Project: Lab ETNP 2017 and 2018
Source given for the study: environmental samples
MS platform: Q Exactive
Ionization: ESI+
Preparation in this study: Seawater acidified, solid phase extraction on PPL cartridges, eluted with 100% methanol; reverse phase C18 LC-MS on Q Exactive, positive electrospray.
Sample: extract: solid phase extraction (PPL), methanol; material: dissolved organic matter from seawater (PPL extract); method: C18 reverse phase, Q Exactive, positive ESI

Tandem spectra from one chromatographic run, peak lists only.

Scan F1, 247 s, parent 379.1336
         m/z    INTENSITY
    157.1012          123
    199.1120          122
    213.0910          132
    215.1068          116
    227.1065          164
    231.1014          129
    241.1217          150
    255.1012          135
    255.1385          160
    273.1156          133
    283.1329          139
    287.1292          142
    291.1325          212
    301.1085          162
    301.1443          187
    315.1592          154
    319.1209          131
    333.1705          123
    343.1540          119
    347.1132          156
    361.1660          213
    379.1352          999

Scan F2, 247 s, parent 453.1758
         m/z    INTENSITY
    109.0648          557
    177.0911          513
    211.1121          536
    227.1073          703
    241.1232          639
    255.1018          766
    269.1176          764
    283.0970          609
    283.1331          724
    287.1280          655
    297.1124          746
    311.1273          680
    315.1226          777
    329.1392          713
    343.1187          697
    343.1541          531
    357.1334          999
    361.1277          604
    375.1447          739
    403.1385          585
    421.1536          813
    435.1654          591

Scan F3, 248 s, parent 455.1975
         m/z    INTENSITY
     95.0493          619
    109.0647          537
    173.0961          657
    175.0755          555
    189.0905          574
    213.0918          596
    243.1018          678
    257.1179          598
    271.1324          566
    285.1119          635
    299.1276          907
    313.1072          559
    313.1440          757
    317.1026          573
    327.1230          525
    331.1188          621
    341.1388          511
    345.1346          588
    359.1503          753
    377.1176          524
    377.1647          538
    455.1993          999

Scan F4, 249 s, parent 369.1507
         m/z    INTENSITY
    161.0961          404
    173.0962          432
    185.0960          524
    189.0909          524
    203.1065          597
    213.0911          546
    217.0862          582
    217.1223          424
    227.1075          382
    231.1015          889
    245.1178          787
    259.0966          640
    263.1274          470
    273.1123          725
    277.1077          534
    291.1229          999
    305.1387          478
    309.1353          424
    319.1178          538
    337.1302          529
    351.1443          468
    369.1535          978

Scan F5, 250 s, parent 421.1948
         m/z    INTENSITY
    211.1120          309
    223.1134          306
    229.1215          303
    255.1380          374
    265.1223          325
    269.1177          365
    283.1328          481
    297.1124          359
    297.1490          396
    301.1441          310
    315.1591          334
    325.1436          423
    329.1429          300
    343.1194          427
    343.1551          551
    357.1743          336
    361.1264          474
    389.1205          500
    389.1667          311
    403.1359          295
    403.1805          507
    421.1914          999

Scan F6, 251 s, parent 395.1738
         m/z    INTENSITY
    173.0961          275
    201.0910          266
    211.1120          324
    215.1070          355
    229.1227          377
    243.1019          328
    243.1384          295
    253.1232          310
    257.1177          456
    271.1335          459
    275.1282          280
    285.1127          319
    289.1439          285
    299.1282          497
    303.1240          389
    317.1392          566
    331.1548          280
    345.1346          426
    359.1488          264
    363.1482          414
    377.1602          422
    395.1707          999

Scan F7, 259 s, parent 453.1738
         m/z    INTENSITY
    109.0647          127
    215.1071          129
    241.1225          144
    255.1015          162
    269.1174          197
    283.1012          125
    283.1302          134
    287.1284          143
    297.1122          191
    297.1487          145
    311.1278          138
    315.1232          170
    329.1395          140
    343.1174          177
    343.1532          127
    357.1332          189
    361.1262          128
    375.1421          177
    403.1341          174
    421.1487          164
    435.1595          127
    453.1798          999

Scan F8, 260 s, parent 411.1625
         m/z    INTENSITY
    185.0960          251
    199.1117          264
    213.0918          306
    227.1072          297
    231.1012          288
    245.1168          307
    255.1014          327
    259.0961          279
    259.1332          256
    273.1123          453
    287.1286          345
    301.1073          304
    301.1437          274
    315.1230          370
    315.1590          259
    319.1179          310
    333.1335          397
    351.1445          236
    361.1248          257
    379.1371          278
    393.2750          406
    411.1680          999

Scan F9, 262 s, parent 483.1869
         m/z    INTENSITY
     95.0492          193
    109.0648          304
    123.0806          178
    163.0755          180
    189.0909          180
    211.1114          198
    215.1069          211
    217.1661          543
    225.0912          179
    239.1077          227
    255.1004          203
    257.1178          184
    271.0964          193
    285.1122          270
    295.1328          195
    313.1074          202
    313.1433          204
    327.1234          201
    345.1345          205
    355.1178          185
    451.1624          217
    483.1835          999

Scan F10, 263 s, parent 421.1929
         m/z    INTENSITY
    199.1115          288
    209.1327          276
    241.1227          336
    255.1020          275
    265.1228          256
    269.1173          374
    283.0970          263
    283.1333          433
    297.1121          271
    297.1487          391
    301.1441          282
    311.1279          309
    311.1642          262
    315.1592          314
    325.1435          366
    343.1544          415
    357.1707          274
    371.1510          328
    389.1243          329
    389.1685          317
    403.1789          359
    421.1914          999

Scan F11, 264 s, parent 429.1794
         m/z    INTENSITY
     95.0493          585
    109.0650          559
    159.0805          587
    173.0961          583
    175.0753          608
    201.0910          606
    203.0704          554
    203.1070          672
    213.0915          663
    217.0854          847
    219.1015          554
    231.1017          920
    245.1166          811
    259.0979          846
    273.1126          999
    291.1227          596
    301.1071          733
    319.1184          799
    333.1339          613
    334.1359          561
    379.1381          616
    394.1540          672

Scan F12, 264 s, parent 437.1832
         m/z    INTENSITY
    213.0909          520
    225.1272          556
    227.1064          519
    239.1075          605
    243.1024          553
    253.1228          733
    257.1172          551
    267.1397          609
    271.1332          568
    281.1175          630
    285.1122          627
    295.1330          551
    299.1284          999
    313.1439          835
    327.1232          654
    331.1544          515
    341.1387          908
    345.1350          602
    359.1498          691
    387.1418          491
    405.1607          696
    419.1679          578

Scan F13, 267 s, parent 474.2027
         m/z    INTENSITY
    167.0706          556
    231.1019          641
    259.0972          543
    273.1127          547
    287.0915          528
    287.1286          546
    301.1071          654
    305.1021          669
    315.1227          556
    319.1183          750
    329.1390          765
    347.1121          984
    347.1502          657
    361.1268          766
    365.1232          736
    379.1357          999
    379.1825          634
    389.1616          687
    407.1238          795
    407.1799          912
    425.1388          751
    439.1530          840

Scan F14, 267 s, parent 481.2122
         m/z    INTENSITY
     95.0491          762
    107.0857          704
    109.0650          897
    119.0859          702
    135.0805          722
    163.0753          753
    189.0914          681
    227.1067          766
    241.1223          648
    255.1015          752
    269.1180          869
    279.1380          669
    283.1335          999
    297.1123          663
    297.1482          775
    307.1324          954
    325.1444          883
    353.1382          761
    385.1688          771
    403.1823          797
    413.1590          653
    449.1361          947

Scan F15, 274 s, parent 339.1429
         m/z    INTENSITY
    145.1011          277
    159.0805          359
    173.0963          441
    177.0910          271
    187.0754          277
    187.1115          271
    191.1069          340
    201.0911          506
    215.1069          306
    219.1012          470
    229.0864          349
    233.1171          396
    243.1017          298
    247.0961          460
    247.1328          239
    261.1119          570
    261.1481          241
    279.1229          408
    289.1070          298
    307.1175          358
    321.1690          294
    339.1413          999

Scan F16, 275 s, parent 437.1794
         m/z    INTENSITY
    119.0858          433
    143.0857          559
    161.1285          999
    211.1122          532
    225.0925          432
    239.1074          520
    253.1232          596
    257.1183          559
    267.1030          462
    271.1327          507
    281.1175          463
    285.1121          436
    299.1279          793
    313.1439          534
    317.1391          437
    327.1225          693
    341.1382          630
    345.1338          478
    359.1493          715
    387.1421          532
    405.1552          716
    419.1634          564

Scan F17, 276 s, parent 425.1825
         m/z    INTENSITY
    189.0911          573
    213.0915          596
    227.1070          756
    231.1021          634
    241.1226          786
    245.1169          680
    255.1015          706
    255.1379          551
    259.1333          551
    269.1175          778
    273.1123          654
    283.1328          523
    287.1278          991
    297.1125          687
    301.1071          522
    301.1437          713
    315.1229          843
    329.1382          958
    333.1342          677
    347.1494          999
    375.1416          627
    393.1566          541

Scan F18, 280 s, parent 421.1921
         m/z    INTENSITY
    171.1169          175
    173.0961          181
    211.1120          173
    227.1072          171
    241.1221          180
    255.1012          157
    255.1389          186
    269.1174          212
    269.1510          170
    283.1333          233
    297.1123          172
    297.1487          252
    301.1437          190
    311.1278          198
    315.1587          202
    325.1435          266
    329.1386          172
    343.1540          327
    371.1498          217
    389.1650          181
    403.1760          231
    421.1873          999

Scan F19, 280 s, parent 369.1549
         m/z    INTENSITY
    145.1011          459
    161.0965          486
    173.0963          505
    175.0751          468
    189.0910          651
    203.1063          713
    213.0917          571
    217.0860          729
    217.1219          623
    231.1017          999
    245.0810          477
    245.1177          651
    249.1112          577
    259.0966          883
    259.1326          467
    273.1121          565
    273.1483          522
    277.1073          830
    291.1228          920
    319.1177          657
    337.1277          524
    369.1568          889

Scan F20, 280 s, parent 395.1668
         m/z    INTENSITY
    173.0961          214
    201.0915          218
    211.1123          231
    215.1071          303
    229.1224          283
    239.1076          220
    243.1022          258
    243.1388          229
    257.1170          385
    271.1332          287
    275.1281          244
    285.1126          274
    289.1440          208
    299.1280          309
    303.1230          281
    317.1386          396
    331.1545          224
    335.1493          232
    345.1333          291
    363.1445          291
    377.1559          295
    395.1693          999

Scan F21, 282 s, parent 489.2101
         m/z    INTENSITY
     83.0494          195
     93.0700          188
     95.0492          167
     99.0441          174
    105.0699          209
    107.0854          168
    109.0648          248
    119.0855          208
    121.0647          175
    123.0807          169
    131.0853          147
    133.1011          199
    135.0807          260
    147.0805          156
    159.0803          166
    161.0964          168
    163.0752          176
    185.0961          157
    187.1117          167
    191.0704          180
    457.1883          195
    489.2109          999

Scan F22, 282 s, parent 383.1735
         m/z    INTENSITY
    159.0804          420
    173.0959          440
    185.0961          554
    189.0910          558
    199.1114          513
    203.1070          655
    213.0915          544
    217.1222          492
    227.1070          617
    231.1020          713
    245.1172          999
    255.1016          421
    259.0969          461
    259.1330          731
    263.1281          437
    273.1123          933
    287.1277          779
    291.1230          639
    305.1386          814
    333.1333          709
    365.1584          410
    383.1719          682

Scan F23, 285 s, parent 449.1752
         m/z    INTENSITY
    107.0855           66
    109.0647           65
    119.0859           62
    157.1006           66
    161.0968           62
    211.1119           71
    213.0919           63
    225.1277           68
    251.1073           69
    265.1236           70
    283.1349           73
    297.1513           66
    311.1289           94
    325.1449           84
    339.1243           74
    353.1777           72
    371.1451           70
    371.1898           80
    389.1569           70
    417.1514          106
    431.2179           65
    449.1815          999

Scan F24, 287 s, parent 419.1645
         m/z    INTENSITY
    105.0703           67
    119.0855           67
    133.1013           65
    157.1012           79
    183.1167           76
    211.1122           68
    227.1085           65
    239.1424           66
    253.1234           97
    267.1384           71
    281.1175          108
    299.1284           72
    313.1440           66
    323.1650           76
    327.1234           77
    341.1394          100
    341.1742           94
    359.1468           92
    369.1720           71
    387.1400           75
    401.2014           82
    419.1683          999

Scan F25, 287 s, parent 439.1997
         m/z    INTENSITY
    199.1117          651
    215.1078          588
    227.1080          691
    241.1237          677
    245.1176          594
    255.1020          620
    255.1374          598
    269.1173          802
    273.1120          575
    283.1327          900
    287.1281          639
    301.1072          689
    301.1433          760
    311.1274          683
    315.1230          664
    329.1386          928
    343.1548          729
    347.1504          666
    361.1653          802
    389.1600          643
    407.1747          576
    439.2046          999

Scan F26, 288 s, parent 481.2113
         m/z    INTENSITY
    107.0856          655
    109.0649          798
    133.1014          712
    135.0803          651
    159.0807          653
    175.0756          685
    177.0910          660
    201.0913          723
    227.1073          658
    241.1227          660
    265.1216          696
    269.1168          695
    297.1121          670
    311.1281          714
    325.1435          917
    329.1381          706
    343.1542          686
    353.1371          742
    357.1707          661
    371.1506          999
    431.1757          800
    449.1854          693

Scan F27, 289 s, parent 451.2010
         m/z    INTENSITY
     95.0492          662
    107.0855          648
    157.1014          767
    159.0803          687
    173.0968          658
    225.1273          650
    227.1074          700
    229.1214          704
    253.1235          774
    267.1375          837
    271.1327          644
    281.1172          642
    285.1121          733
    295.1333          826
    299.1284          822
    313.1442          978
    327.1595          895
    341.1386          820
    355.1544          999
    373.1645          834
    401.1582          792
    433.1840          662

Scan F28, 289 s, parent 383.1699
         m/z    INTENSITY
    157.1008          412
    161.0963          440
    171.1168          487
    173.0959          415
    185.0960          578
    199.1117          559
    203.1069          674
    213.0913          609
    217.0865          437
    217.1225          494
    227.1071          622
    231.1015          641
    245.1174          999
    259.0962          458
    259.1326          524
    263.1277          410
    273.1123          776
    287.1281          631
    291.1228          675
    305.1386          803
    333.1334          519
    351.1417          571

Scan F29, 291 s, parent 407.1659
         m/z    INTENSITY
    107.0857          102
    157.1011          115
    227.1077          122
    241.1224          133
    251.1079          103
    255.1008          103
    255.1384          105
    269.1175          150
    283.1331          151
    287.1283          132
    297.1123          109
    297.1492          101
    301.1438          151
    311.1277          119
    311.1642          104
    315.1226          138
    329.1385          190
    347.1496          158
    357.1332          101
    357.1721          109
    375.1429          158
    407.1684          999

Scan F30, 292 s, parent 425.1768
         m/z    INTENSITY
    145.1012          581
    167.0707          608
    171.1168          600
    173.0962          578
    187.1120          630
    199.1122          569
    213.0909          723
    227.1068          901
    231.1018          599
    241.1228          660
    245.1168          598
    255.1018          691
    269.1171          849
    273.1122          676
    287.1282          992
    301.1436          743
    315.1227          999
    315.1590          588
    329.1440          618
    329.1688          590
    333.1340          777
    347.1491          859
